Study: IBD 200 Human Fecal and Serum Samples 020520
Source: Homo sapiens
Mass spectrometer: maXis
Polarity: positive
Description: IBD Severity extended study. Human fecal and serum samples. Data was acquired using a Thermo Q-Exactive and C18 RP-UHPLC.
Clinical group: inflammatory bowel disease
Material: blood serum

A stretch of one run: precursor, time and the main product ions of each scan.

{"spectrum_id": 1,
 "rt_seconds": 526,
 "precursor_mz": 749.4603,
 "mass": [184.0710,692.4952,568.5051,609.5237,385.2748,89.0581,704.4616,133.0852,693.5003,164.0064,746.5082,205.1439,747.5004,185.0785,147.1006,703.4465,569.5090,71.0839,199.0901,121.0980,746.6035,101.0568,386.2671,191.1261,146.9792,101.0963,131.0858,201.1621],
 "relInt": [1000,405,318,197,163,146,127,115,109,74,72,60,50,49,49,49,48,47,47,46,46,45,45,45,42,39,39,39]}

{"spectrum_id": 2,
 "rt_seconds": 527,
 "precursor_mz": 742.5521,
 "mass": [184.0717,601.5198,602.5309,185.0758,703.4652,133.0868,177.1123,603.5320,101.0952,147.0997,85.0653,306.2776,164.0069,95.0828,117.0529,89.0617,205.1390,558.4680,236.1404,738.5009,635.3981,739.1143],
 "relInt": [1000,354,144,120,113,82,70,68,67,63,55,54,51,48,45,42,40,38,36,34,33,32]}

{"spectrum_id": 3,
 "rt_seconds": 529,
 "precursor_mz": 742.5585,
 "mass": [184.0716,601.5210,703.4643,602.5178,164.0077,147.0995,605.4930,133.0821,239.1336,265.2484,89.0555,704.4661,237.1594,603.5341,684.5038,263.2342,159.1357,177.1079,297.6821,185.0780,683.5068,725.4765,109.0992,675.2668,437.9075,191.1249,599.4828,145.1081],
 "relInt": [1000,361,158,149,91,90,59,57,56,54,48,47,44,44,44,42,37,37,37,36,36,36,36,35,34,33,31,31]}

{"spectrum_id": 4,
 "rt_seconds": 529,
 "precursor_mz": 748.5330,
 "mass": [184.0707,746.5104,609.5236,746.6150,745.6049,89.0573,610.5190,133.0840,385.2732,361.2742,703.4636,692.4983,693.5058,191.1251,704.5002,101.0578,161.1143,354.2744,147.1004,177.1090,249.1579,685.4498,264.1724,351.2344,159.1337,694.4773,744.5756,610.4294],
 "relInt": [1000,680,471,306,229,215,204,178,174,160,148,147,119,108,76,71,62,62,61,61,61,58,56,56,55,53,53,53]}

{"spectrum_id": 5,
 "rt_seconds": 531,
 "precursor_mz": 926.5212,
 "mass": [808.5855,810.5884,809.5832,749.5228,324.9997,750.5150,751.5815,184.0723,305.9781,146.9807,101.0934,186.1203,133.0849,835.5868],
 "relInt": [1000,254,247,137,90,84,80,79,62,58,55,53,50,45]}

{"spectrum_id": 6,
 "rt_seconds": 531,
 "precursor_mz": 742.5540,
 "mass": [184.0712,601.5194,602.5218,703.4677,133.0833,89.0579,164.0062,603.5223,109.0996,605.4860,149.1287,279.2667,185.0738,704.4711,129.0867,417.2375,123.1130,311.1578,599.5062,181.0794,583.5295,375.8757,601.3828,120.9657,263.2341],
 "relInt": [1000,540,312,159,149,121,107,69,67,60,55,53,51,50,41,41,40,39,39,38,38,36,36,35,33]}

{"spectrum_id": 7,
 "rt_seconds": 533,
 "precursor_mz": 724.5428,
 "mass": [184.0711,361.2728,362.2751,364.2594,266.2824,203.1783,279.2692,121.0983,666.4855,119.0827,365.2613,542.4940,583.5076,269.2286,133.0975,131.0841,147.1136,171.1188,95.0852,129.0519,157.0981,67.0526,107.0851,109.0986,667.4849,584.5083,204.1823,93.0695],
 "relInt": [1000,972,263,205,112,100,96,86,84,81,73,73,72,65,59,54,53,51,50,49,47,47,45,45,44,42,42,40]}

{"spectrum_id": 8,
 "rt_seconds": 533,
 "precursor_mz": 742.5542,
 "mass": [184.0714,601.5177,602.5279,703.4695,89.0577,103.0734,583.5047,603.5284,164.0042,191.1248,133.0862,147.0999,279.2657,265.2473,257.1711,177.1098,123.1175,81.0693,271.1109,199.0947,506.3565,361.2820,145.0843],
 "relInt": [1000,494,215,197,109,72,59,59,56,49,48,46,43,41,40,39,39,36,34,34,34,31,30]}

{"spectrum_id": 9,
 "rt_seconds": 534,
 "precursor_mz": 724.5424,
 "mass": [361.2721,184.0717,364.2614,362.2758,279.2673,666.4862,203.1754,119.0839,121.0999,266.2827,583.5059,542.4935,97.0644,93.0683,107.0839,269.2220,86.0944,133.0984,365.2626,363.2761,95.0839,105.0672,161.1321,91.0526,129.0580,330.2747,131.0826,145.0985],
 "relInt": [1000,685,271,241,95,90,80,78,72,67,60,60,58,57,54,51,50,50,42,41,40,40,37,34,34,33,32,31]}

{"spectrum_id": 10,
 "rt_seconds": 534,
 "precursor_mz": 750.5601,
 "mass": [184.0717,361.2716,609.5272,692.5026,390.2768,362.2792,203.1777,610.5226,704.4800,747.5184,693.5033,105.0679,388.2949,568.5060,133.0850,164.0080,119.0836,89.0588,204.1793,385.2682,97.0990,198.1319,185.0766,611.5328,694.5057,747.6323,391.2769,606.4914],
 "relInt": [1000,585,198,173,150,141,120,105,96,91,83,78,71,68,65,60,56,54,54,51,50,49,46,46,44,43,42,42]}

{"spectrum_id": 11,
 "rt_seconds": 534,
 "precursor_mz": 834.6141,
 "mass": [184.0715,492.4788,774.5818,264.2688,236.2342,816.5894,775.5707,185.0725,493.4806,133.0850,832.5940,650.5875,776.5907,146.9827],
 "relInt": [1000,232,87,79,67,65,60,53,52,49,42,41,39,37]}

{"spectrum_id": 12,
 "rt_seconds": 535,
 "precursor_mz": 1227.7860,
 "mass": [520.5085,204.0828,808.5801,538.5127,521.5062,1006.6686,539.5229,366.1429,844.6215,1024.6917,1209.7380,205.0892,862.6204,809.5871,700.5750,845.6143,810.5940,1210.7648,502.5015,1007.6687,1025.6697,528.1855,683.5868,682.5571,690.2548,184.0728,782.5659,787.5881],
 "relInt": [1000,828,516,454,353,351,305,286,206,178,171,163,162,160,122,116,112,104,98,97,97,84,82,78,77,70,68,67]}

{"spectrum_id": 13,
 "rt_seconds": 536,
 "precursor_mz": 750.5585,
 "mass": [361.2721,184.0722,390.2750,609.5220,362.2769,387.2875,692.4918,568.5062,704.4638,391.2760,610.5290,203.1785,109.0991,133.0859,748.5919,611.5302,177.1104,269.2236,95.0828,105.0685,750.5534,364.2603,93.0679,569.5043,185.0761,157.1001,89.0572,747.6091],
 "relInt": [1000,994,434,270,258,181,135,130,103,96,90,87,85,80,77,75,69,68,66,62,62,61,60,60,56,56,55,55]}

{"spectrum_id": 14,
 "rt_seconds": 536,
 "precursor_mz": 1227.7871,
 "mass": [520.5063,204.0847,521.5096,538.5210,808.5860,1007.6668,844.6213,809.5901,366.1450,1006.6851,1025.6775,1209.7571,682.5618,539.5244,845.6126,690.2460,126.0522,1024.6659,522.5147,1210.7607,810.5726,847.6070,783.5549,807.6368,528.1915,833.6465,866.5569,264.2671],
 "relInt": [1000,515,437,392,318,297,224,192,178,170,167,153,124,121,114,112,99,98,79,78,73,73,70,69,65,60,60,57]}

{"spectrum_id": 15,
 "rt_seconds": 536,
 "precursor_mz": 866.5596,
 "mass": [808.5811,809.5919,749.5051,810.5911,184.0721,750.5117,605.5494,626.5143,146.9777,807.6346,811.5955,603.5386,625.5106,804.5717,805.5543,86.0940,862.5067,262.0508,863.5245,503.4091,726.5668,816.5805,426.2677,622.4803,810.6604,808.4803],
 "relInt": [1000,447,242,219,199,186,159,123,105,93,86,86,77,65,63,49,45,43,41,40,40,40,38,38,37,36]}

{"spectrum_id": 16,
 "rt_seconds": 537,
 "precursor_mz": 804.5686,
 "mass": [184.0710,146.9795,749.5103,625.5179,750.5131,745.4766,86.0943,626.5141,603.5334,185.0749,621.4814],
 "relInt": [1000,322,281,254,82,78,77,76,62,56,55]}

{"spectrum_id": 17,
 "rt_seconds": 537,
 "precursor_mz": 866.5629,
 "mass": [808.5800,809.5950,749.5077,810.5946,804.5543,184.0745,806.5627,605.5511,146.9813,625.5187,626.5178,604.5385,750.5049,748.5682,811.5897,751.5557,147.1043,745.4772,86.0961,666.4695,133.0835,186.1168,603.5372,267.2711,807.6392,621.5120,805.5460,240.1352],
 "relInt": [1000,527,218,182,168,150,95,85,79,68,67,65,65,60,57,56,56,51,50,48,46,45,43,42,42,41,40,37]}

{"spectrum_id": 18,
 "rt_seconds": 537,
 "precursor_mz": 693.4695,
 "mass": [89.0575,184.0738,177.1074,159.1353,81.0312,507.3700,506.3537,133.0832,129.0897,335.1596,437.9260,313.8597],
 "relInt": [1000,702,468,418,363,363,353,333,323,314,294,289]}

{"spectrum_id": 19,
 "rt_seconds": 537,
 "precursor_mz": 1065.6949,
 "mass": [808.5927,809.5851,752.5930,866.5490,804.5554],
 "relInt": [1000,673,298,265,236]}

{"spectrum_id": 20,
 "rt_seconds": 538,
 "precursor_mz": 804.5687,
 "mass": [184.0717,749.5106,146.9799,625.5161,603.5363,745.4777,621.4852,750.5155,626.5182,86.0953,185.0744,746.4783,748.5669],
 "relInt": [1000,266,252,233,89,81,79,78,71,59,53,43,31]}

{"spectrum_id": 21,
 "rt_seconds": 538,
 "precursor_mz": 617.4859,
 "mass": [540.0079,264.2674,477.9870,138.0528,339.2487,615.4601,455.9861,558.0155,475.9928,337.2376,415.9785,457.9848,393.9631,265.2744,329.9659,333.9555,602.0259,282.2757,89.0578,394.9819,323.1467,358.0679,268.9804,414.9609,311.9467,614.4379,203.1077,204.0886],
 "relInt": [1000,332,320,313,285,277,209,185,136,121,116,105,101,94,86,81,75,72,70,70,69,69,65,65,64,62,61,60]}

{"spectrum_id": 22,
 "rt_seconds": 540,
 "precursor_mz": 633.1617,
 "mass": [223.0615,356.0678,355.0712,357.0624,224.0636,343.0209,133.0853,285.0133,431.0867,371.1055,225.0384,315.1718,287.0053,299.0553],
 "relInt": [1000,835,522,454,394,353,285,285,269,257,241,241,233,233]}

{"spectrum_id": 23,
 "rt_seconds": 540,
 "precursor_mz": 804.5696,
 "mass": [184.0712,749.5092,146.9801,625.5177,745.4784,621.4909,750.5145,603.5345,626.5206,185.0730,86.0955,746.4814,622.4876],
 "relInt": [1000,268,258,188,130,105,89,80,59,52,47,45,42]}

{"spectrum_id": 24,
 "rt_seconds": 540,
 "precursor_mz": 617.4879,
 "mass": [540.0035,339.2477,477.9834,615.4568,558.0083,264.2673,337.2334,415.9724,475.9928,413.9770,138.0516,282.2756,395.9623,191.1230,340.2551,455.9823,287.9489,393.9740,336.9497,253.1068,541.0122,521.5095],
 "relInt": [1000,613,277,253,210,177,171,155,155,145,117,117,107,103,102,102,99,91,85,84,75,68]}

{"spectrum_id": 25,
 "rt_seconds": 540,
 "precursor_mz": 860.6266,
 "mass": [518.4927,262.2525,519.4933,500.4825,842.5972,808.5815,263.2533,843.6016,184.0717,280.2647,805.5584,858.5947,501.4814,488.4740,605.5373,749.5078,804.5507,603.5328,520.5015,236.2341,675.5302,133.0834,802.5504,147.1034,537.5109,801.5442,115.1086,680.5247],
 "relInt": [1000,427,307,180,175,171,148,130,100,83,77,73,69,58,56,52,51,50,46,45,45,44,44,43,39,39,38,38]}

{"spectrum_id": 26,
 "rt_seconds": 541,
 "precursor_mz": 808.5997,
 "mass": [184.0714,749.5087,146.9796,625.5158,626.5193,750.5165,603.5359,185.0746,751.5198,86.0945,745.4745],
 "relInt": [1000,160,138,110,67,66,55,40,33,33,32]}

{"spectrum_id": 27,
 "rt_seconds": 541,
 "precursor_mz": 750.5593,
 "mass": [361.2732,184.0715,390.2748,387.2869,362.2730,609.5249,203.1763,388.2920,391.2782,610.5255,292.2964,305.2852,121.0993,692.4966,109.0990,105.0672,464.3109,186.0743,89.0581,364.2593,133.0989,704.4723,175.1465,133.0831,91.0535,119.0842,747.5255,330.2784],
 "relInt": [1000,577,359,277,260,139,106,93,88,82,65,60,57,53,42,40,40,40,39,38,36,34,34,33,33,32,31,30]}

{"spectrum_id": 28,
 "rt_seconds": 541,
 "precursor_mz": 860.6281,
 "mass": [518.4926,262.2502,519.4958,808.5915,842.5893,804.5435,184.0722,860.6169,500.4781,805.5496,843.6030,280.2618,745.4809,520.4860,603.5345,858.6035,621.4805,749.5170,520.5272,256.2606,677.5444,479.2758,89.0583,606.5618,86.0957,104.1076,501.4795,197.0746],
 "relInt": [1000,734,368,256,247,241,210,196,191,172,144,112,107,101,74,73,68,68,64,62,60,58,56,53,50,50,50,47]}

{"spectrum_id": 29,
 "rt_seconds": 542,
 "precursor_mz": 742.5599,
 "mass": [184.0717,601.5193,133.0844,89.0583,703.4774,185.0791,602.5211,103.0744,164.0025,684.5205,101.0954,177.1129,556.5138,704.4611,81.0305,191.1275,234.8054,102.0958,147.0967,86.0940,263.2361,120.9621],
 "relInt": [1000,221,166,129,63,61,61,60,58,47,46,45,42,41,39,39,38,36,36,35,33,30]}

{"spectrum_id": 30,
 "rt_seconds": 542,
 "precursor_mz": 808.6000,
 "mass": [184.0719,749.5096,146.9796,625.5163,750.5149,626.5206,86.0947,603.5319,185.0742,805.5543,621.4844],
 "relInt": [1000,151,144,125,68,60,39,37,36,35,32]}

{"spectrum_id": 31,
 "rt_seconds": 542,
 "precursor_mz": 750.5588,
 "mass": [361.2722,184.0714,390.2757,387.2892,362.2763,203.1770,305.2818,609.5234,269.2243,610.5293,391.2786,95.0855,692.5098,81.0687,133.0992,388.2924,363.2757,119.0835,287.2348,364.2584,135.1156,310.3089,131.0836,330.2763,109.0993,121.1002,185.0772,464.3045],
 "relInt": [1000,570,315,273,247,112,102,95,90,67,58,57,57,55,53,51,50,49,44,44,42,39,39,39,38,37,36,33]}

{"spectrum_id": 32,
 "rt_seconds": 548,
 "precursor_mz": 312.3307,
 "mass": [312.3263,102.0891,88.0732,69.0677,79.0538,96.0843,116.1083,158.1517,172.1689,109.1005],
 "relInt": [1000,153,122,97,78,73,71,56,53,52]}

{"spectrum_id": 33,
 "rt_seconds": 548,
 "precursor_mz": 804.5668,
 "mass": [184.0717,146.9799,749.5047,625.5142,750.5120,185.0758,621.4890,745.4777,86.0955],
 "relInt": [1000,150,125,102,48,46,43,36,33]}

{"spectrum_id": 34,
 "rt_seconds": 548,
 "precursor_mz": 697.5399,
 "mass": [638.4539,514.4585,515.4601,639.4545,146.9796,184.0722,86.0963,158.0890,247.1516,492.4745,87.0432,133.0876,71.0755,311.2541,640.4517,162.1018,217.1793,474.4621,695.4146,237.1591],
 "relInt": [1000,806,350,319,189,184,110,57,50,47,46,44,42,38,38,34,34,33,33,33]}

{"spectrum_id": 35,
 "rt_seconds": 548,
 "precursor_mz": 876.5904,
 "mass": [184.0717,808.5833,809.5880,749.5115,810.5916,502.3303,805.5618,185.0784,804.5707,275.9892,625.5081,697.5289,556.5287,626.5162,750.5133,283.9887,603.5487,177.1092,213.1087,626.5977,794.5268,186.0880,627.5237,133.0860,827.4987,621.4877,818.6212],
 "relInt": [1000,605,479,183,148,144,125,110,104,96,88,83,81,79,79,75,75,69,59,59,58,56,56,54,54,53,53]}

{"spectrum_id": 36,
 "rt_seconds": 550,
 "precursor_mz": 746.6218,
 "mass": [184.0715,361.2719,387.2875,390.2751,203.1758,185.0750,362.2777,609.5269,119.0849,149.1299,117.0686,89.0590,133.1001,602.5138,364.2569,81.0681,292.3010],
 "relInt": [1000,513,135,109,106,78,67,53,42,42,42,39,37,36,34,31,31]}

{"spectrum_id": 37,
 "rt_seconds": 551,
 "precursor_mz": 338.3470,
 "mass": [83.0845,69.0688,97.0995,95.0840,121.0987,100.0740,107.0839,135.1151,93.0681,111.0786,97.0632,81.0689,79.0530,109.0992,114.0894,111.1147,149.1297,86.0585,125.0943,139.1105,71.0846,163.1453,67.0533,296.3282,128.1053,83.0477,72.0795,177.1624],
 "relInt": [1000,790,646,561,542,514,509,491,463,442,439,413,358,310,286,274,274,253,208,208,193,188,168,161,161,158,156,125]}

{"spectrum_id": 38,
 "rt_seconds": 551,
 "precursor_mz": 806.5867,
 "mass": [184.0714,749.5088,185.0748,146.9796,625.5172],
 "relInt": [1000,61,51,50,43]}

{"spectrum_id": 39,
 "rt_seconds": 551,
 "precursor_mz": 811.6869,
 "mass": [184.0716,808.5837,185.0744,809.5871,146.9801,749.5107,625.5165,750.5119],
 "relInt": [1000,136,106,84,69,66,55,41]}

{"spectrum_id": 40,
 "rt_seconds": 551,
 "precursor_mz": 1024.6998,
 "mass": [520.5084,521.5134,264.2701,1006.6617,502.4947,1007.6777,538.5184,682.5625,844.6135,808.5811,1008.6653,282.2791,828.5587,522.5150,539.5167,490.4925],
 "relInt": [1000,268,174,125,103,75,70,67,62,48,46,41,39,33,33,31]}

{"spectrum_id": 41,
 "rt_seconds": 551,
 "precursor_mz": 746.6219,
 "mass": [184.0712,361.2710,413.2649,390.2755,387.2892,362.2766,609.5215,185.0753,414.2674,602.5233,95.0834,121.1001,744.5788,161.1302],
 "relInt": [1000,328,155,140,91,68,64,52,45,39,37,36,31,31]}

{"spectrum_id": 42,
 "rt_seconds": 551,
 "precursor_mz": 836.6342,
 "mass": [184.0713,833.6509,834.6007,774.5797,834.6494,775.5806,185.0755,650.5839,778.6257,86.0944,651.5867,146.9793,651.5333,191.1259,778.5406,654.6058],
 "relInt": [1000,147,130,107,104,82,77,65,50,42,39,37,37,35,32,31]}

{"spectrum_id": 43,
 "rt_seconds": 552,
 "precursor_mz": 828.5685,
 "mass": [184.0720,769.4808,645.4864,770.4816,646.4865,146.9794,771.4858,623.5018,86.0944,825.6872,647.4917,185.0744,775.5717,774.5832,826.6665],
 "relInt": [1000,624,542,250,217,103,99,82,69,59,57,56,42,42,38]}

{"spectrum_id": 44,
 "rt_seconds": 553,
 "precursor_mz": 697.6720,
 "mass": [360.3228,361.3277,638.4489,514.4568,184.0709,515.4656,639.4504,362.3331,133.0836],
 "relInt": [1000,201,162,155,80,56,42,35,34]}

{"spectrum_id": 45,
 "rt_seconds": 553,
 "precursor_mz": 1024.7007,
 "mass": [520.5085,521.5114,264.2677,1006.6661,844.6157,538.5173,828.5536,1007.6714,808.5798,522.5150,503.5021,682.5496,389.9125,502.5005,683.5587,638.4543,804.5427,86.0969,523.5178,539.5116,405.8996,887.5046,1008.6754],
 "relInt": [1000,504,289,196,120,103,102,99,73,69,61,58,47,46,44,40,37,37,36,35,35,31,31]}

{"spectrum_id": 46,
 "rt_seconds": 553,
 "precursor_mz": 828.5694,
 "mass": [184.0715,769.4773,645.4866,646.4883,770.4828,146.9790,623.5025,771.4866,86.0948,185.0763,495.2977,647.4968,774.5856,624.5013,650.5822,103.0741],
 "relInt": [1000,823,723,405,335,275,164,96,96,70,68,60,59,53,49,34]}

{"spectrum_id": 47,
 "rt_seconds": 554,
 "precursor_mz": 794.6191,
 "mass": [184.0715,791.4916,792.4952,185.0744,186.0770,790.6063],
 "relInt": [1000,178,105,98,43,40]}

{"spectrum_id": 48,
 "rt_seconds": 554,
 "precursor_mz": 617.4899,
 "mass": [540.0032,339.2478,558.0143,477.9856,475.9913,509.1804,331.9516,413.9729,337.2356,395.9607,340.2511,415.9684,184.0701,453.1204,615.4598,289.9348,80.9458,127.0748,215.1436,392.0332,558.1419,393.9720,279.1183,139.0406,351.9759],
 "relInt": [1000,433,355,317,246,188,180,165,116,114,109,108,100,94,94,82,71,67,67,67,67,63,61,58,58]}

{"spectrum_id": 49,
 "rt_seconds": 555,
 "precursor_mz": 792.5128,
 "mass": [184.0715,185.0743,788.6117,186.0754,789.6193],
 "relInt": [1000,141,85,63,47]}

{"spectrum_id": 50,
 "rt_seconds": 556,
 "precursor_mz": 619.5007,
 "mass": [339.2483,540.0051,617.4739,477.9870,475.9981,455.9863,558.0165,340.2517,393.9729,331.9532,541.0143,413.9734,453.1284,337.2352,373.9598,338.2416,353.9672,415.9659,332.9353,269.9290,241.0569,125.9883,292.9196,350.1693],
 "relInt": [1000,657,401,313,196,181,178,152,130,95,90,78,74,58,52,49,44,37,36,34,33,32,30,30]}

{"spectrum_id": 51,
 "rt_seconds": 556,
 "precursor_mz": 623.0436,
 "mass": [540.0048,477.9882,339.2489,558.0138,619.4896,620.4965,393.9707,475.9925,541.0040,413.9752,331.9541,621.5060,455.9862,340.2505,415.9779,351.9557,333.9435,478.9915,353.9539,291.9346,559.0204,341.2526],
 "relInt": [1000,375,365,317,283,214,160,159,134,133,130,122,102,98,97,95,58,52,51,48,48,47]}
